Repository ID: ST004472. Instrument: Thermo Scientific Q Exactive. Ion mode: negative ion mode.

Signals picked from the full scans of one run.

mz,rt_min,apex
356.171,10.17,1.7e5
131.139,10.17,1.2e5
123.964,10.18,8.1e5
101.061,10.18,3.9e5
83.025,10.18,3.7e5
184.025,10.18,2.0e5
142.998,10.20,1.5e5
124.051,10.21,8.6e5
73.029,10.21,5.5e5
123.962,10.23,8.2e5
102.056,10.23,2.4e5
124.052,10.24,7.3e5
283.078,10.28,2.3e5
123.964,10.29,6.1e5
128.035,10.30,4.1e5
123.963,10.30,7.7e5
102.056,10.30,2.4e5
138.019,10.32,3.4e5
130.135,10.34,9.8e5
124.052,10.34,6.5e5
124.051,10.36,6.9e5
101.061,10.36,3.8e5
199.170,10.36,2.4e5
112.985,10.38,1.3e5
128.035,10.40,3.5e5
123.962,10.40,6.4e5
130.041,10.41,5.3e5
150.039,10.42,3.6e5
87.045,10.42,2.7e5
124.051,10.44,6.4e5
130.134,10.44,6.3e5
128.035,10.46,3.4e5
230.046,10.46,1.4e5
134.047,10.47,4.0e5
123.964,10.48,5.6e5
124.053,10.48,3.5e5
123.963,10.51,5.8e5
130.135,10.51,3.9e5
124.051,10.53,5.5e5
179.988,10.56,1.3e5
87.020,10.58,1.4e5
124.051,10.59,5.0e5
130.040,10.62,2.4e5
180.143,10.63,1.4e5
123.961,10.64,1.5e5
124.052,10.66,4.1e5
123.964,10.67,3.6e5
179.990,10.68,1.3e5
278.160,10.75,1.5e5
116.111,10.77,2.2e5
116.035,10.77,1.2e5
241.086,10.78,3.7e5
179.067,10.78,1.4e5
154.045,10.78,1.3e5
152.048,10.79,3.6e5
297.145,10.79,3.0e5
102.056,10.81,3.1e5
177.096,10.81,4.8e5
124.052,10.82,3.5e5
116.032,10.82,2.4e5
349.080,10.83,1.3e5
233.150,10.83,1.3e5
123.964,10.87,3.6e5
123.962,10.94,3.4e5
116.031,10.94,3.4e5
179.988,10.94,1.5e5
124.052,10.97,2.5e5
180.146,10.97,1.2e5
537.664,10.97,1.8e5
116.111,10.99,3.6e5
180.144,10.99,1.7e5
141.070,11.00,1.2e5
124.052,11.01,3.2e5
123.964,11.01,2.5e5
116.112,11.01,3.5e5
140.963,11.04,1.3e5
116.032,11.05,3.9e5
123.963,11.05,3.2e5
116.111,11.05,3.1e5
124.050,11.06,2.5e5
180.142,11.06,1.4e5
418.000,11.06,1.7e5
119.947,11.07,1.4e5
209.949,11.08,1.9e5
514.672,11.08,1.5e5
116.031,11.09,3.9e5
123.963,11.09,2.9e5
119.050,11.09,1.8e5
116.112,11.12,4.2e5
124.052,11.12,3.1e5
180.144,11.12,1.9e5
141.070,11.12,1.3e5
116.034,11.13,1.9e5
179.987,11.13,1.8e5
124.051,11.16,2.9e5
526.166,11.17,1.6e5
116.032,11.18,4.4e5
327.063,11.18,2.2e5
179.990,11.18,1.9e5
140.963,11.18,1.3e5
525.664,11.19,3.4e5
262.069,11.20,3.2e5
163.040,11.20,2.4e5
208.934,11.24,1.5e5
278.000,11.24,1.4e5
235.953,11.25,3.1e5
172.958,11.25,1.5e5
225.015,11.25,5.5e5
124.052,11.26,3.4e5
180.145,11.26,1.9e5
222.015,11.26,1.5e5
183.004,11.27,1.8e5
123.962,11.29,2.6e5
513.664,11.29,1.8e5
124.984,11.30,2.1e5
141.070,11.30,1.4e5
524.656,11.31,3.3e5
341.076,11.31,1.2e5
93.034,11.32,1.6e5
140.964,11.32,1.2e5
116.032,11.32,5.3e5
138.019,11.32,3.8e5
501.664,11.36,2.4e5
210.999,11.36,2.4e5
166.014,11.36,1.2e5
124.051,11.37,3.8e5
116.111,11.39,5.3e5
124.052,11.40,4.1e5
273.000,11.41,1.4e5
125.900,11.41,1.2e5
123.964,11.45,3.4e5
141.071,11.46,1.5e5
116.111,11.49,5.9e5
124.051,11.49,4.4e5
141.069,11.49,1.4e5
116.031,11.50,6.5e5
123.962,11.50,4.6e5
234.975,11.51,1.3e5
132.868,11.51,2.0e5
290.103,11.51,2.0e5
156.990,11.52,6.6e5
202.026,11.52,4.2e5
352.121,11.53,3.6e5
123.962,11.55,4.5e5
258.083,11.56,2.3e5
116.032,11.56,7.4e5
124.052,11.56,5.3e5
123.964,11.56,3.5e5
116.113,11.57,5.4e5
198.074,11.57,7.0e5
203.023,11.57,6.1e5
419.667,11.57,1.3e5
124.050,11.58,5.6e5
247.068,11.58,5.4e5
222.046,11.58,1.6e5
250.076,11.58,1.3e5
140.962,11.59,1.4e5
90.019,11.59,1.3e5
94.972,11.60,1.5e5
145.025,11.61,1.7e5
199.055,11.61,1.2e5
83.025,11.62,6.3e5
314.119,11.62,4.8e5
123.902,11.62,3.6e5
158.020,11.62,2.6e5
136.051,11.62,2.0e5
485.633,11.62,2.0e5
384.088,11.62,1.4e5
423.175,11.62,7.6e5
144.030,11.62,5.7e5
196.061,11.62,5.0e5
523.127,11.62,3.2e5
546.154,11.62,1.8e5
146.046,11.63,9.8e5
185.022,11.63,9.0e5
115.040,11.63,5.1e5
126.019,11.63,2.4e5
111.020,11.63,2.3e5
675.095,11.63,2.3e5
173.081,11.63,1.5e5
250.068,11.63,1.5e5
194.960,11.63,1.6e5
527.133,11.63,1.4e5
357.109,11.63,1.3e5
119.035,11.64,2.9e5
148.007,11.64,1.7e5
317.048,11.64,1.6e5
196.072,11.64,1.5e5
485.085,11.64,5.6e5
356.113,11.64,1.8e5
363.110,11.64,1.6e5
337.245,11.64,1.5e5
278.070,11.64,1.4e5
342.083,11.64,1.3e5
266.019,11.65,1.8e5
587.072,11.65,1.7e5
262.002,11.65,1.4e5
261.028,11.65,3.9e5
96.960,11.65,1.4e5
279.094,11.65,1.4e5
364.101,11.65,1.3e5
199.969,11.66,5.2e5
139.051,11.66,1.9e5
112.040,11.67,6.3e5
749.080,11.67,2.5e5
130.040,11.67,1.4e5
612.135,11.67,1.4e5
276.054,11.67,1.4e5
206.010,11.67,6.0e5
221.066,11.67,4.5e5
117.069,11.67,4.0e5
624.065,11.67,3.8e5
125.900,11.67,1.5e5
126.048,11.67,1.2e5
125.004,11.68,8.1e5
106.981,11.68,5.5e5
341.113,11.68,2.3e5
374.036,11.68,2.0e5
874.094,11.68,1.6e5
80.965,11.68,1.5e5
259.039,11.68,1.3e5
81.953,11.68,3.8e5
173.093,11.68,2.4e5
117.019,11.68,2.0e5
183.974,11.68,1.5e5
125.958,11.68,1.3e5
117.037,11.68,1.3e5
115.040,11.69,4.5e5
105.019,11.69,2.2e5
150.023,11.70,2.4e5
312.086,11.70,2.5e5
263.068,11.70,1.8e5
309.087,11.71,3.4e5
124.049,11.71,3.3e5
87.009,11.71,2.3e5
167.013,11.71,1.9e5
118.078,11.71,1.4e5
134.047,11.72,3.9e5
134.894,11.72,3.3e5
118.076,11.72,4.5e5
242.043,11.72,1.5e5
212.059,11.72,1.4e5
125.900,11.72,1.2e5
83.025,11.73,5.8e5
112.040,11.73,4.4e5
200.020,11.73,1.4e5
521.033,11.74,1.6e5
309.109,11.74,1.4e5
115.040,11.74,4.8e5
184.997,11.74,3.3e5
220.950,11.74,2.0e5
114.936,11.74,1.4e5
123.964,11.75,4.9e5
185.157,11.75,3.6e5
92.063,11.75,1.4e5
131.090,11.75,3.8e5
301.152,11.75,3.7e5
91.031,11.75,3.2e5
418.000,11.76,1.2e5
378.149,11.76,4.3e5
244.976,11.76,1.2e5
181.966,11.77,2.1e5
117.038,11.78,3.5e5
185.155,11.79,4.9e5
115.040,11.79,4.7e5
208.985,11.79,2.9e5
378.140,11.79,2.1e5
245.217,11.79,1.3e5
91.031,11.79,4.8e5
146.966,11.79,2.8e5
184.994,11.80,5.0e5
106.041,11.80,1.2e5
100.030,11.81,3.9e5
227.067,11.81,2.2e5
292.061,11.81,2.2e5
221.156,11.82,3.8e5
92.062,11.82,2.0e5
167.013,11.82,1.4e5
223.155,11.82,1.2e5
74.044,11.82,1.2e5
92.006,11.82,2.2e5
122.976,11.83,8.7e5
117.038,11.83,4.5e5
134.047,11.83,3.3e5
124.991,11.83,2.7e5
74.003,11.83,1.2e5
116.032,11.83,5.5e5
121.972,11.83,1.9e5
366.150,11.84,3.6e5
155.046,11.85,1.3e5
91.031,11.85,6.4e5
83.025,11.85,4.5e5
116.112,11.85,4.3e5
135.971,11.85,3.6e5
118.082,11.85,1.4e5
127.051,11.85,1.3e5
116.031,11.86,3.7e5
72.993,11.86,2.5e5
173.056,11.86,6.6e5
448.212,11.86,1.4e5
518.101,11.87,1.8e5
140.986,11.87,1.4e5
171.066,11.87,2.3e5
182.971,11.87,1.9e5
137.986,11.87,1.6e5
131.044,11.88,4.2e5
127.076,11.88,1.2e5
116.111,11.89,2.8e5
167.021,11.89,1.9e5
223.056,11.90,6.0e5
306.040,11.90,5.3e5
125.900,11.90,1.5e5
74.999,11.91,5.2e5
118.968,11.91,1.3e5
245.217,11.91,2.4e5
185.154,11.92,7.3e5
114.056,11.92,3.1e5
153.059,11.92,1.4e5
316.170,11.92,1.2e5
184.993,11.92,5.9e5
307.040,11.92,4.2e5
134.047,11.93,3.8e5
336.060,11.93,1.6e5
152.995,11.94,1.4e5
245.166,11.94,2.3e5
431.126,11.94,1.2e5
74.999,11.95,5.1e5
73.020,11.95,4.1e5
221.161,11.95,3.2e5
244.921,11.95,2.3e5
116.113,11.95,1.2e5
83.025,11.95,4.0e5
125.900,11.95,1.2e5
220.950,11.96,4.9e5
74.999,11.97,5.5e5
92.006,11.97,3.1e5
222.944,11.97,2.0e5
303.001,11.97,1.5e5
156.027,11.97,1.3e5
144.030,11.97,1.2e5
134.047,11.97,3.6e5
327.046,11.97,2.5e5
191.019,11.97,2.5e5
87.009,11.97,2.4e5
76.039,11.97,2.4e5
565.228,11.97,1.8e5
287.090,11.97,1.4e5
122.976,11.98,6.3e5
133.014,11.98,1.6e5
119.035,11.99,2.7e5
223.056,11.99,7.5e5
307.049,12.00,1.6e5
253.086,12.00,1.4e5
129.019,12.00,1.8e5
122.045,12.01,5.6e5
114.056,12.01,4.1e5
131.044,12.01,5.6e5
134.047,12.02,3.8e5
304.061,12.02,2.3e5
92.063,12.02,3.6e5
116.972,12.02,3.0e5
135.045,12.02,2.7e5
247.947,12.02,1.4e5
74.999,12.03,5.3e5
73.020,12.03,4.6e5
153.059,12.03,1.5e5
139.023,12.04,1.3e5
114.056,12.04,3.9e5
135.971,12.04,3.0e5
87.027,12.05,3.6e5
89.024,12.05,8.5e5
83.025,12.05,4.1e5
116.035,12.05,1.3e5
95.033,12.06,1.5e5
165.019,12.06,5.0e5
114.056,12.06,4.5e5
74.999,12.07,5.6e5
128.071,12.07,3.7e5
351.112,12.07,1.7e5
105.989,12.08,6.1e5
222.942,12.08,2.7e5
92.928,12.08,2.2e5
307.093,12.08,1.7e5
94.925,12.08,1.6e5
306.048,12.08,9.7e5
89.024,12.08,8.8e5
73.029,12.08,4.7e5
134.047,12.08,4.0e5
135.045,12.08,2.6e5
74.999,12.09,5.6e5
115.040,12.09,5.2e5
117.075,12.09,4.8e5
143.107,12.09,3.4e5
119.035,12.09,2.8e5
114.936,12.09,1.6e5
333.043,12.09,1.4e5
148.051,12.09,5.3e5
223.154,12.09,2.0e5
105.989,12.10,6.4e5
217.030,12.10,3.6e5
